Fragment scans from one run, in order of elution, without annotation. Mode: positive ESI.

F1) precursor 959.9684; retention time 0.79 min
# Major (>33%)
959.9672
# Moderate (8-33%)
222.0843 / 339.9499 / 356.8978 / 403.8042 / 438.6570 / 581.9094 / 758.8080 / 860.8973 / 874.0361 / 957.9798
# Minor (<8%)
782.8893

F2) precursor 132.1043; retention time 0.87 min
# Major (>33%)
132.1007
# Moderate (8-33%)
86.0933 / 116.0715 / 122.0171
# Minor (<8%)
87.0897

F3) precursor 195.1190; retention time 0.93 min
# Major (>33%)
89.0571 / 131.9720 / 135.0422 / 141.9911 / 159.1123 / 167.0695 / 167.1211 / 167.9723 / 195.1194

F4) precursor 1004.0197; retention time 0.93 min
# Major (>33%)
943.9910 / 944.9982
# Moderate (8-33%)
84.0795 / 86.0615 / 338.9060 / 380.2148 / 475.8338 / 594.6804 / 684.4333 / 769.0169 / 790.0008 / 808.5941 / 930.6906 / 946.0195

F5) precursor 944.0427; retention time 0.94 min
# Major (>33%)
234.9370 / 415.6615 / 480.7598 / 502.8437 / 510.8099 / 540.0003 / 549.8128 / 596.8118 / 921.9927

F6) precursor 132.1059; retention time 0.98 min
# Major (>33%)
86.0952
# Moderate (8-33%)
113.9641 / 114.0560

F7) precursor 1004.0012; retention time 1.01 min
# Major (>33%)
944.0002
# Moderate (8-33%)
80.9475 / 84.0780 / 626.7285 / 629.6631 / 633.8306 / 791.4832 / 823.6645 / 852.9062 / 922.0222 / 945.0082
# Minor (<8%)
414.2069 / 946.0375

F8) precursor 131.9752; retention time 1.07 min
# Major (>33%)
86.0965 / 122.0199
# Moderate (8-33%)
84.9592 / 113.9644

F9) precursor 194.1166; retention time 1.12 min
# Major (>33%)
194.1189
# Moderate (8-33%)
118.0941 / 149.0887
# Minor (<8%)
130.9736

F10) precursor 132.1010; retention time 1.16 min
# Major (>33%)
86.0948 / 132.1036
# Minor (<8%)
109.6585

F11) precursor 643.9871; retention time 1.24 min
# Major (>33%)
125.0326 / 209.1101 / 297.8490 / 438.7741
# Moderate (8-33%)
596.9479

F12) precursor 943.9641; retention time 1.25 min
# Major (>33%)
268.8880 / 395.0083 / 493.0287 / 620.6751 / 656.7025

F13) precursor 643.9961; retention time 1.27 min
# Major (>33%)
263.1182 / 328.8698 / 354.9452 / 423.9872 / 435.9346 / 456.8478 / 502.8776
# Moderate (8-33%)
247.9956 / 419.9401 / 606.9005 / 641.3782

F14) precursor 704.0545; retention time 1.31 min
# Major (>33%)
644.0080
# Moderate (8-33%)
80.9485 / 220.8984 / 356.8007 / 384.8601 / 645.0281 / 675.9105
# Minor (<8%)
443.9769 / 511.8542 / 517.9860 / 644.0811 / 646.0333 / 658.0284 / 685.0111

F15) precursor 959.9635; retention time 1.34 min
# Major (>33%)
518.0322 / 825.9569 / 922.0072 / 958.0038
# Moderate (8-33%)
154.8578 / 404.9664 / 602.9414 / 650.6147 / 850.0005 / 898.6336

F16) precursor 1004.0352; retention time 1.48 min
# Major (>33%)
943.9909
# Moderate (8-33%)
82.9419 / 88.0682 / 385.2365 / 400.9319 / 412.9170 / 652.9157 / 653.9888 / 654.7607 / 706.7496 / 717.9442 / 922.0340 / 945.0070 / 945.9893

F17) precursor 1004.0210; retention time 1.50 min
# Major (>33%)
943.9844
# Moderate (8-33%)
80.9479 / 82.9456 / 922.0328 / 924.8957 / 933.2639 / 944.9996 / 946.0356
# Minor (<8%)
85.0859 / 86.0952 / 397.8776 / 413.9034 / 602.7295 / 656.5817

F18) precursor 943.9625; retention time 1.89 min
# Major (>33%)
274.8603 / 341.9995 / 382.8080 / 484.8232 / 595.9244 / 635.6946 / 644.0176 / 710.6951 / 810.8931

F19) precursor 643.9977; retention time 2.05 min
# Major (>33%)
254.9753 / 331.1659 / 389.8840 / 479.0131 / 523.4222
# Moderate (8-33%)
557.8204

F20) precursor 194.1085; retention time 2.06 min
# Major (>33%)
177.0522

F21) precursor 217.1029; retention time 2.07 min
# Major (>33%)
217.1039
# Moderate (8-33%)
111.0455 / 162.0012 / 176.9705 / 192.9908
# Minor (<8%)
123.0340

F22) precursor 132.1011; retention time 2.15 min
# Major (>33%)
132.0995
# Moderate (8-33%)
84.9619 / 86.0992

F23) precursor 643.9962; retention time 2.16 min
# Major (>33%)
295.1990 / 318.3035 / 503.9615 / 520.4095 / 540.8527 / 561.1902 / 597.2317 / 625.9077
# Moderate (8-33%)
387.1952 / 432.3143 / 446.7890

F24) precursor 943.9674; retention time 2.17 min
# Major (>33%)
943.9797
# Moderate (8-33%)
309.9508 / 431.7627 / 437.8311 / 438.8795 / 571.0034 / 655.6995 / 710.6704 / 725.9945 / 819.8204 / 904.8875
# Minor (<8%)
234.8323 / 278.9255 / 340.1110

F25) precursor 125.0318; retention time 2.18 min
# Major (>33%)
84.9590 / 125.0304
# Moderate (8-33%)
83.0499 / 102.9650 / 120.9785
# Minor (<8%)
98.0580

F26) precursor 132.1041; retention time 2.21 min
# Major (>33%)
132.1030
# Moderate (8-33%)
86.0957 / 113.9630

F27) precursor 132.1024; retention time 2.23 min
# Major (>33%)
132.1035
# Moderate (8-33%)
86.0937
# Minor (<8%)
105.0353

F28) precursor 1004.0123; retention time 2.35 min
# Major (>33%)
943.9982
# Moderate (8-33%)
84.0778 / 86.0939 / 344.0348 / 372.8946 / 380.1947 / 402.9499 / 512.0649 / 596.7866 / 613.0740 / 639.0343 / 644.0240 / 944.9908 / 945.0311

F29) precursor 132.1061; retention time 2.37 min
# Major (>33%)
86.0951 / 114.0587

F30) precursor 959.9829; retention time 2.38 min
# Major (>33%)
959.9708
# Moderate (8-33%)
431.0860 / 464.8790 / 469.8329 / 496.7311 / 559.9257 / 825.9496 / 947.7080 / 957.9703 / 958.0400
# Minor (<8%)
536.7664

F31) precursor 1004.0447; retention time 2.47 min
# Major (>33%)
943.9867
# Moderate (8-33%)
84.0825 / 85.0800 / 242.8843 / 561.1167 / 667.9193 / 864.8413 / 921.9955 / 944.7104 / 944.9982
# Minor (<8%)
435.9727 / 595.1958 / 718.7837 / 923.0047

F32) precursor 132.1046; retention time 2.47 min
# Major (>33%)
132.1023
# Moderate (8-33%)
86.0936

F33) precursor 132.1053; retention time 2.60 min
# Major (>33%)
86.0965
# Moderate (8-33%)
116.9962

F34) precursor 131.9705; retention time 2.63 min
# Major (>33%)
86.0951 / 88.0789 / 91.9578 / 122.0221

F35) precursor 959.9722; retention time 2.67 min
# Major (>33%)
959.9669
# Moderate (8-33%)
342.9997 / 362.9139 / 569.9814 / 576.0923 / 595.1165 / 603.9288 / 624.8215 / 664.8723 / 677.9572 / 774.7568 / 894.4332 / 901.9912 / 958.0264

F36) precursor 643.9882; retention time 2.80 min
# Major (>33%)
311.0338 / 350.9308 / 418.0563 / 462.0667 / 480.9794 / 500.8626 / 513.0265 / 577.0328
# Moderate (8-33%)
455.0412

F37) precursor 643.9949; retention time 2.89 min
# Major (>33%)
86.0941 / 225.1121 / 265.9517 / 277.0402 / 288.9340 / 340.8388 / 402.8051 / 404.9049 / 437.0541 / 452.4193 / 488.8030 / 558.8644 / 562.7142 / 607.2468

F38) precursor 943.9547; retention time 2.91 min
# Major (>33%)
168.0402 / 237.9470 / 277.1360 / 291.1295 / 416.9399 / 463.7885 / 531.8541 / 608.6945 / 609.1863 / 623.8669 / 634.2093 / 660.1389 / 684.9098 / 792.6148

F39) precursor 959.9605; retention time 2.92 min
# Major (>33%)
958.0190 / 959.9696
# Moderate (8-33%)
175.1343 / 233.1243 / 257.9623 / 259.0047 / 277.9561 / 313.9437 / 354.9970 / 404.0278 / 447.0936 / 507.2415 / 696.8591 / 724.8449

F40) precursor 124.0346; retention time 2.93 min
# Major (>33%)
84.9550 / 106.0040 / 107.0674

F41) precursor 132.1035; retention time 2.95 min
# Major (>33%)
132.1006
# Moderate (8-33%)
86.0698 / 86.0947
# Minor (<8%)
122.0146

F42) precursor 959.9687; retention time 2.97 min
# Major (>33%)
959.9752
# Moderate (8-33%)
312.8740 / 320.9168 / 375.1230 / 423.9545 / 443.0806 / 552.8229 / 561.1684 / 591.2147 / 601.9423 / 608.1065 / 689.6784 / 732.6613 / 958.0028

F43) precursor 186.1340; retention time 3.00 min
# Major (>33%)
145.1066 / 163.1222 / 181.9550 / 186.1321
# Moderate (8-33%)
109.0615 / 125.0363 / 144.9863 / 161.9744 / 164.1231 / 167.0569 / 167.1074 / 172.0857 / 181.1279 / 182.1272

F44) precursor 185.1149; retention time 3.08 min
# Major (>33%)
163.1141 / 185.1154
# Moderate (8-33%)
127.0878 / 145.1047 / 145.9219 / 177.0203 / 181.1246
# Minor (<8%)
99.0567 / 163.1570 / 168.1520

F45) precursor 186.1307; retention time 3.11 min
# Major (>33%)
163.1116 / 186.1291
# Moderate (8-33%)
140.1486 / 145.9205 / 146.9627 / 153.8969 / 164.1153 / 173.1147 / 181.1240

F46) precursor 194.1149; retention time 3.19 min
# Major (>33%)
194.1153
# Moderate (8-33%)
152.0657 / 170.9685

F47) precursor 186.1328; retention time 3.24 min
# Major (>33%)
163.1153 / 181.1255 / 186.1304
# Moderate (8-33%)
89.0435 / 125.0635 / 127.0895 / 142.9655 / 145.1064 / 162.9009 / 164.1133
# Minor (<8%)
163.9597

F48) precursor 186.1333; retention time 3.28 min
# Major (>33%)
163.1159 / 181.1266 / 186.1317
# Moderate (8-33%)
79.0186 / 105.9340 / 146.9631 / 148.0116 / 159.9681 / 160.9475 / 163.9335 / 164.1192 / 169.0864 / 181.9518

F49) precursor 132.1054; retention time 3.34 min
# Major (>33%)
86.0964 / 132.1022
# Moderate (8-33%)
114.0572

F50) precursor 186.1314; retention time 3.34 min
# Major (>33%)
163.1118 / 186.1317
# Moderate (8-33%)
114.9645 / 127.0919 / 140.9883 / 143.0701 / 145.1015 / 177.0137 / 180.0135 / 181.1243 / 181.9489 / 182.1125

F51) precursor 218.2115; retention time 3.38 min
# Major (>33%)
218.2088
# Moderate (8-33%)
145.0133 / 164.1513
# Minor (<8%)
107.0907 / 157.0457 / 189.0178

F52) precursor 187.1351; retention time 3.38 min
# Major (>33%)
163.1144 / 181.1247
# Moderate (8-33%)
125.0303 / 127.0928 / 128.0878 / 162.9317 / 164.1192 / 165.1165 / 187.1313

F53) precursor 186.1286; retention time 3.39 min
# Major (>33%)
163.1127 / 181.1246 / 186.1284
# Moderate (8-33%)
143.0947 / 145.1079 / 164.1168 / 173.1141 / 176.0292
# Minor (<8%)
121.0721 / 164.0969

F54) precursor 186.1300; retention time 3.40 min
# Major (>33%)
163.1132 / 181.1282 / 186.1283
# Moderate (8-33%)
107.0834 / 116.0011 / 127.0963 / 131.0887 / 143.9966 / 145.0991 / 164.1132 / 180.0238 / 181.9782 / 182.1238
# Minor (<8%)
140.0453

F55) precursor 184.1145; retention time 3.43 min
# Major (>33%)
184.1135
# Moderate (8-33%)
79.0185 / 93.0413 / 120.0490 / 127.0981 / 131.9720 / 141.9606 / 161.0406 / 161.0865 / 161.1015 / 163.1157 / 167.0734 / 179.1235 / 180.1075

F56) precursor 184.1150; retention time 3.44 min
# Major (>33%)
161.0995 / 184.1150
# Moderate (8-33%)
93.0368 / 95.0183 / 113.9639 / 125.0356 / 143.0936 / 153.0895 / 159.9684 / 160.9696 / 163.1115 / 174.9756 / 179.1122 / 181.1247

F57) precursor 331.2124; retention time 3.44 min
# Major (>33%)
205.0142 / 223.1186 / 251.1561 / 261.0591 / 288.8612 / 295.1230 / 296.1926 / 303.9589 / 309.0281 / 329.2144

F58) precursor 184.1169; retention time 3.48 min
# Major (>33%)
161.0976 / 184.1144
# Moderate (8-33%)
75.0293 / 97.9720 / 110.0695 / 125.0785 / 143.0924 / 159.9700 / 162.0995 / 167.0945 / 179.1045 / 180.1145
# Minor (<8%)
143.9596 / 161.1239

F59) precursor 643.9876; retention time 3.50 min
# Major (>33%)
288.0756 / 293.0820 / 383.0146 / 383.9325 / 428.6633 / 461.0642 / 464.7633 / 482.8092 / 515.0754 / 557.2368 / 571.9473
# Moderate (8-33%)
542.9539

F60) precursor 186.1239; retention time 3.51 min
# Major (>33%)
163.1135 / 181.1258
# Moderate (8-33%)
145.0196 / 164.1194 / 165.1188 / 168.0769 / 177.0182 / 181.9527 / 182.1334

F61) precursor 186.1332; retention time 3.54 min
# Major (>33%)
163.1144
# Moderate (8-33%)
93.0374 / 95.0162 / 116.9690 / 125.0600 / 143.9983 / 145.0994 / 148.0760 / 164.1132 / 168.1090 / 181.1245 / 181.9464 / 181.9683
# Minor (<8%)
123.0406

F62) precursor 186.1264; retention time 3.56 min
# Major (>33%)
163.1129 / 186.1298
# Moderate (8-33%)
127.0951 / 145.1069 / 181.1265 / 182.1220
# Minor (<8%)
99.0596 / 135.0836 / 163.0007 / 164.1149 / 165.1192 / 167.2156 / 170.1189

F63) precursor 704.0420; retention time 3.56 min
# Major (>33%)
644.0078
# Moderate (8-33%)
198.8582 / 262.7931 / 271.8579 / 370.8698 / 452.8869 / 458.9858 / 498.1948 / 579.9851 / 602.9241 / 603.8840 / 644.2634 / 650.8480 / 654.6429

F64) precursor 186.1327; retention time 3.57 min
# Major (>33%)
163.1142 / 169.0861 / 181.1263 / 186.1294
# Moderate (8-33%)
119.9501 / 121.0691 / 124.1194 / 145.1065 / 161.9697 / 164.1223 / 182.1248
# Minor (<8%)
99.0613 / 107.0542 / 117.9786

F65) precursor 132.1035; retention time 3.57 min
# Major (>33%)
86.0963 / 132.1026
# Moderate (8-33%)
122.0186

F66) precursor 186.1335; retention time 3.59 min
# Major (>33%)
163.1142 / 186.1315
# Moderate (8-33%)
99.0630 / 127.0954 / 161.0964 / 165.1212 / 177.0229 / 181.8055 / 182.1281 / 182.9505
# Minor (<8%)
145.1034

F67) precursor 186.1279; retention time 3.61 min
# Major (>33%)
163.1120
# Moderate (8-33%)
127.0917 / 145.1013 / 164.1098 / 181.1259 / 186.1307
# Minor (<8%)
79.0193 / 83.0815 / 98.0905 / 99.0503 / 107.0437

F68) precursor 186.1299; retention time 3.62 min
# Major (>33%)
163.1151 / 181.1235 / 186.1299
# Moderate (8-33%)
127.0923 / 164.1134
# Minor (<8%)
95.0140 / 99.0913 / 128.9487 / 140.9986 / 143.0899 / 145.1104 / 162.0961 / 163.0864 / 170.0471

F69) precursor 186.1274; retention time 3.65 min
# Major (>33%)
163.1169 / 181.1281
# Moderate (8-33%)
127.0938 / 145.1048 / 164.1149
# Minor (<8%)
121.0959 / 139.1091 / 162.1027

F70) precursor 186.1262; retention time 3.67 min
# Major (>33%)
163.1157 / 181.1211 / 186.1301
# Moderate (8-33%)
93.0345 / 121.0703 / 145.1083 / 164.1178 / 182.1252
# Minor (<8%)
117.9342 / 140.0035 / 140.9931 / 181.9457

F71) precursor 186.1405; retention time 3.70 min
# Major (>33%)
163.1152 / 181.1230
# Moderate (8-33%)
107.0517 / 127.0926 / 145.1010 / 164.1160
# Minor (<8%)
83.0833 / 93.0321 / 115.9590 / 121.0653 / 125.0278 / 130.9669 / 159.0048 / 162.9877

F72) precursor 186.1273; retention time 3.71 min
# Major (>33%)
163.1140
# Moderate (8-33%)
96.0232 / 118.9695 / 164.1191 / 181.1198 / 182.1227
# Minor (<8%)
93.0323 / 127.0981 / 139.0778 / 145.1023 / 146.1034 / 162.0041 / 175.9849 / 183.1149

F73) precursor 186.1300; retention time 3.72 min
# Major (>33%)
163.1154 / 181.1253 / 186.1308
# Moderate (8-33%)
125.0251 / 134.9961 / 145.1026 / 163.9365 / 164.1174 / 181.9519
# Minor (<8%)
93.0353 / 107.0566 / 124.0783 / 127.0918 / 135.0837

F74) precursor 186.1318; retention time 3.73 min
# Major (>33%)
163.1139 / 181.1264 / 186.1310
# Moderate (8-33%)
127.0918 / 145.1014
# Minor (<8%)
128.0964 / 136.9508 / 147.0990 / 149.0949 / 152.0180 / 159.0005 / 164.1249 / 181.9552 / 182.1280

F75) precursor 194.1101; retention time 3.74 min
# Major (>33%)
135.0423 / 161.0180 / 169.9460
# Moderate (8-33%)
177.2196

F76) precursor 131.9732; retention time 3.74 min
# Major (>33%)
132.1035

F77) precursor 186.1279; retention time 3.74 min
# Major (>33%)
163.1144
# Moderate (8-33%)
127.0924 / 145.1024 / 164.1119 / 181.1232
# Minor (<8%)
85.0980 / 114.9735 / 163.9397 / 166.1764 / 167.1075 / 169.1081 / 170.1234 / 181.0555 / 181.9523

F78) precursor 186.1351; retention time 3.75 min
# Major (>33%)
163.1152 / 181.1264
# Moderate (8-33%)
127.0911 / 145.1005 / 164.1169
# Minor (<8%)
79.0294 / 95.0120 / 107.0488 / 108.0571 / 146.1012 / 163.9331 / 171.1021 / 180.0187 / 182.1324

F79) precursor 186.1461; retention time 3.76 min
# Major (>33%)
163.1156 / 181.1267
# Moderate (8-33%)
99.0601 / 127.0942 / 145.1034
# Minor (<8%)
79.0223 / 102.9712 / 107.0512 / 120.0472 / 133.0667 / 158.9964 / 164.1126 / 181.1888 / 182.1204

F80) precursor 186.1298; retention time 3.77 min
# Major (>33%)
163.1139 / 181.1259 / 186.1315
# Moderate (8-33%)
107.0516 / 127.0933 / 164.1126
# Minor (<8%)
75.0243 / 89.0424 / 100.0621 / 117.0705 / 127.0730 / 145.1029 / 169.0811 / 177.1320

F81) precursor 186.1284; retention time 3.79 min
# Major (>33%)
163.1131 / 181.1287 / 186.1313
# Moderate (8-33%)
79.0202 / 145.1086 / 154.0993 / 164.1158
# Minor (<8%)
95.0831 / 97.9908 / 116.0020 / 128.1000 / 140.1435 / 143.9980

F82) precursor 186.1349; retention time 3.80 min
# Major (>33%)
163.1151
# Moderate (8-33%)
145.1051 / 164.1134 / 181.1248
# Minor (<8%)
95.0157 / 107.0557 / 127.0941 / 128.0946 / 177.0154 / 181.9432 / 182.1283

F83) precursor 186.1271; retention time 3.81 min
# Major (>33%)
163.1147 / 186.1310
# Moderate (8-33%)
127.0946 / 145.0990 / 181.1249
# Minor (<8%)
97.9938 / 99.0642 / 120.0521 / 121.0966 / 153.9551 / 164.1176 / 169.1214 / 179.9803

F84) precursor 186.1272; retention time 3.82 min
# Major (>33%)
163.1154 / 181.1258
# Moderate (8-33%)
89.0417 / 127.0940 / 143.1175 / 145.1050 / 164.1190 / 167.1030 / 182.1253
# Minor (<8%)
86.9544 / 97.0529 / 143.0890 / 144.9897 / 159.0047

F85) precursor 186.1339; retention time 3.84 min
# Major (>33%)
163.1145
# Moderate (8-33%)
127.0914 / 145.1026 / 164.1107 / 181.1235
# Minor (<8%)
77.0056 / 99.0627 / 107.0538 / 113.9610 / 116.9930 / 121.0671 / 125.0990 / 168.0006 / 182.1255

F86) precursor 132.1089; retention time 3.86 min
# Major (>33%)
80.9930 / 86.0971 / 87.0990
# Moderate (8-33%)
122.0184

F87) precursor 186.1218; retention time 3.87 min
# Major (>33%)
163.1144 / 181.1264
# Moderate (8-33%)
127.0906 / 145.1050 / 164.1185
# Minor (<8%)
95.0157 / 121.0659 / 126.0586 / 149.0974 / 162.0994 / 162.9977 / 181.0129 / 181.9503 / 182.1281

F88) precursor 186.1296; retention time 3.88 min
# Major (>33%)
163.1132 / 181.1255 / 186.1292
# Moderate (8-33%)
121.0675 / 127.0944 / 145.1024 / 164.1183
# Minor (<8%)
97.9897 / 98.9856 / 115.0744 / 149.1312 / 169.1276 / 177.9827 / 182.1300

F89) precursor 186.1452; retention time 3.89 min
# Major (>33%)
163.1171 / 181.1259
# Moderate (8-33%)
145.1056 / 164.1138 / 182.1263
# Minor (<8%)
75.0275 / 93.0376 / 103.0582 / 135.0781 / 139.0817 / 153.9551 / 165.1068 / 180.9868 / 183.1304

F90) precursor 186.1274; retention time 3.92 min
# Major (>33%)
163.1149 / 181.1253 / 186.1308
# Moderate (8-33%)
127.0994 / 145.1064 / 164.1167
# Minor (<8%)
145.9491 / 150.0654 / 169.9805 / 181.9517 / 182.1264

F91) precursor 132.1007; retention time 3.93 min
# Major (>33%)
86.0962 / 132.0999
# Moderate (8-33%)
88.0082 / 123.0198

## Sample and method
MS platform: maXis
Run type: blank
Dataset: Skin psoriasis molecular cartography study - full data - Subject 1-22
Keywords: Skin, Psoriasis
